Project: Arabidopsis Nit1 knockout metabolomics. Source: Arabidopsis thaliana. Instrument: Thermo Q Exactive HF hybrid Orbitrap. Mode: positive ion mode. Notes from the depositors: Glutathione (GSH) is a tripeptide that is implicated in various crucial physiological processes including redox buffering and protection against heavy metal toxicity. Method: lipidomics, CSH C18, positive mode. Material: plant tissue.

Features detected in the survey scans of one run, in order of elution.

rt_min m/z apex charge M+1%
7.19 470.436 1.1e6 1 43
7.19 688.623 5.2e5 1 40
7.19 317.115 4.1e5 - -
7.19 130.161 3.5e5 - -
7.19 449.343 2.7e5 - -
7.20 233.113 5.5e5 - -
7.21 840.673 2.2e6 1 60
7.21 448.841 5.8e5 - -
7.21 810.677 3.6e5 1 59
7.21 214.109 3.5e5 - -
7.21 705.621 3.0e5 - -
7.21 764.636 2.9e5 - -
7.22 749.615 9.0e5 - -
7.22 666.640 8.3e5 1 42
7.22 708.651 7.0e5 1 54
7.22 640.624 4.5e5 - -
7.22 896.674 3.9e5 1 65
7.22 678.641 2.7e5 - -
7.23 852.648 1.0e6 1 60
7.23 765.617 1.0e6 1 66
7.23 871.113 4.6e5 - -
7.23 785.658 3.5e5 - -
7.23 854.709 3.2e5 - -
7.23 410.778 3.2e5 - -
7.23 951.515 2.8e5 - -
7.23 214.106 5.8e5 - -
7.24 593.277 7.3e5 1 52
7.24 910.531 5.9e5 - -
7.24 848.613 5.2e5 - -
7.25 864.551 1.0e6 - -
7.25 876.590 9.6e5 - -
7.25 873.048 4.5e5 - -
7.27 840.959 1.1e6 - -
7.27 856.550 8.5e5 1 85
7.27 812.560 8.2e5 - -
7.27 841.908 6.9e5 - -
7.27 784.549 5.6e5 - -
7.27 218.642 3.3e5 - -
7.28 903.877 1.1e6 - -
7.28 840.971 1.1e6 - -
7.28 872.051 1.0e6 - -
7.28 813.565 7.5e5 - -
7.28 841.923 6.5e5 - -
7.28 214.101 1.3e6 - -
7.29 828.692 2.0e6 1 57
7.29 870.564 1.2e6 - -
7.29 850.598 1.0e6 1 51
7.29 978.753 7.8e5 1 71
7.29 909.528 6.7e5 - -
7.29 894.658 6.6e5 - -
7.30 425.802 1.1e6 2 80
7.30 704.617 8.8e5 - -
7.30 871.108 7.1e5 - -
7.30 579.293 3.0e5 - -
7.31 868.645 4.4e5 - -
7.31 135.084 4.0e5 - -
7.31 850.676 2.8e5 - -
7.31 951.515 4.3e5 - -
7.32 411.786 2.8e5 - -
7.33 840.648 5.6e5 - -
7.33 142.004 3.6e5 - -
7.34 226.952 4.3e5 - -
7.34 216.923 3.3e5 - -
7.34 214.146 3.2e5 - -
7.35 898.735 1.0e6 - -
7.35 920.717 9.0e5 1 61
7.35 229.122 3.7e5 - -
7.35 841.651 3.0e5 - -
7.36 902.552 4.6e5 1 34
7.36 214.080 1.5e6 - -
7.36 279.141 3.1e5 - -
7.37 721.597 9.4e5 1 46
7.37 279.146 2.8e5 - -
7.38 901.548 5.5e5 - -
7.38 595.651 3.1e5 - -
7.38 952.659 2.7e5 - -
7.38 508.546 2.8e6 1 41
7.38 214.106 4.2e5 - -
7.38 214.071 4.0e5 - -
7.39 749.616 9.0e5 1 23
7.39 409.383 8.1e5 - -
7.39 810.678 5.0e5 1 81
7.40 694.615 6.5e5 1 38
7.40 814.633 6.5e5 1 62
7.42 894.028 1.5e6 1 68
7.42 765.617 1.0e6 - -
7.42 191.070 8.8e5 - -
7.42 899.738 6.3e5 - -
7.42 819.627 4.5e5 - -
7.43 808.550 3.3e6 1 49
7.43 217.896 3.1e6 2 18
7.43 218.140 3.0e6 - -
7.43 814.672 2.9e6 1 64
7.43 218.147 1.8e6 - -
7.43 341.305 1.8e6 - -
7.43 909.529 1.1e6 1 53
7.43 209.081 1.1e6 - -
7.43 642.605 1.0e6 1 38
7.43 593.276 8.7e5 - -
7.43 404.778 6.0e5 2 45
7.43 413.802 4.9e5 - -
7.43 423.275 4.7e5 - -
7.43 861.252 4.6e5 - -
7.43 424.794 4.6e5 - -
7.43 338.342 4.4e5 - -
7.43 883.251 4.1e5 - -
7.43 153.640 4.1e5 - -
7.43 213.668 4.0e5 - -
7.43 856.550 3.6e5 - -
7.43 859.251 3.6e5 - -
7.43 314.278 3.4e5 - -
7.43 878.714 3.4e5 - -
7.43 208.057 3.3e5 - -
7.43 879.727 3.3e5 - -
7.43 812.561 3.2e5 - -
7.43 214.101 1.1e6 - -
7.43 870.567 6.1e5 - -
7.45 582.545 4.4e5 - -
7.45 170.097 3.5e5 - -
7.45 857.553 3.0e5 - -
7.45 597.546 2.0e6 1 44
7.45 313.274 1.6e6 - -
7.45 613.572 1.5e6 - -
7.45 635.501 8.8e5 1 20
7.45 896.564 8.2e5 - -
7.45 630.598 4.9e5 - -
7.45 951.514 4.0e5 - -
7.46 785.663 1.5e6 - -
7.46 1000.758 1.1e6 1 72
7.46 573.488 7.8e5 1 48
7.46 677.487 3.7e5 - -
7.46 764.635 3.7e5 - -
7.47 163.133 2.0e6 - -
7.47 687.516 4.8e5 1 28
7.47 674.610 2.8e5 - -
7.47 214.109 3.4e5 - -
7.48 214.033 3.8e5 - -
7.49 716.641 2.6e6 1 43
7.49 870.696 1.8e6 - -
7.49 1026.775 1.5e6 1 70
7.49 789.615 1.3e6 1 38
7.49 640.588 1.1e6 1 45
7.49 575.505 1.0e6 1 50
7.49 681.604 7.1e5 - -
7.49 1031.730 6.3e5 1 61
7.49 436.342 4.9e5 - -
7.49 786.668 4.8e5 - -
7.49 1005.715 4.1e5 1 54
7.49 828.649 3.7e5 - -
7.49 1053.711 3.4e5 - -
7.50 214.074 6.2e5 - -
7.51 811.679 2.8e5 - -
7.52 519.478 1.1e6 1 42
7.52 214.148 3.6e5 - -
7.53 214.071 4.0e5 - -
7.53 647.460 1.6e6 1 43
7.53 714.639 5.8e5 1 45
7.53 308.208 4.1e5 - -
7.53 595.473 3.2e5 1 25
7.54 620.577 1.6e6 1 48
7.54 692.656 7.1e5 1 60
7.54 802.633 3.3e5 - -
7.56 214.109 3.1e5 - -
7.57 666.641 3.0e6 1 46
7.57 688.623 2.8e6 1 41
7.57 680.599 9.8e5 - -
7.58 645.544 1.0e6 1 45
7.58 878.707 8.7e5 1 54
7.58 744.594 6.8e5 1 63
7.58 749.549 4.6e5 1 64
7.58 857.728 2.8e5 - -
7.58 727.567 2.8e5 1 62
7.60 856.725 5.0e5 - -
7.60 684.651 4.3e5 1 39
7.60 413.267 2.6e6 1 25
7.60 780.631 1.1e6 1 68
7.60 191.071 7.7e5 - -
7.60 226.952 6.2e5 - -
7.60 785.586 6.2e5 1 71
7.60 706.633 3.9e5 1 60
7.60 579.294 2.9e5 - -
7.61 317.115 5.0e5 - -
7.61 216.923 4.8e5 - -
7.62 325.221 3.6e5 - -
7.62 414.304 2.9e5 2 38
7.63 214.102 1.3e6 1 10
7.63 214.146 3.5e5 - -
7.63 279.178 3.4e5 - -
7.64 214.031 3.0e5 - -
7.64 447.348 2.8e5 - -
7.65 876.646 5.7e5 1 56
7.65 675.570 4.4e5 1 36
7.65 671.559 4.4e5 1 41
7.66 847.644 2.4e6 1 67
7.66 854.664 1.3e6 1 56
7.66 670.615 4.6e5 1 48
7.66 908.735 3.6e5 1 71
7.66 383.368 3.3e5 1 20
7.66 653.588 3.1e5 1 51
7.66 842.688 1.7e6 1 68
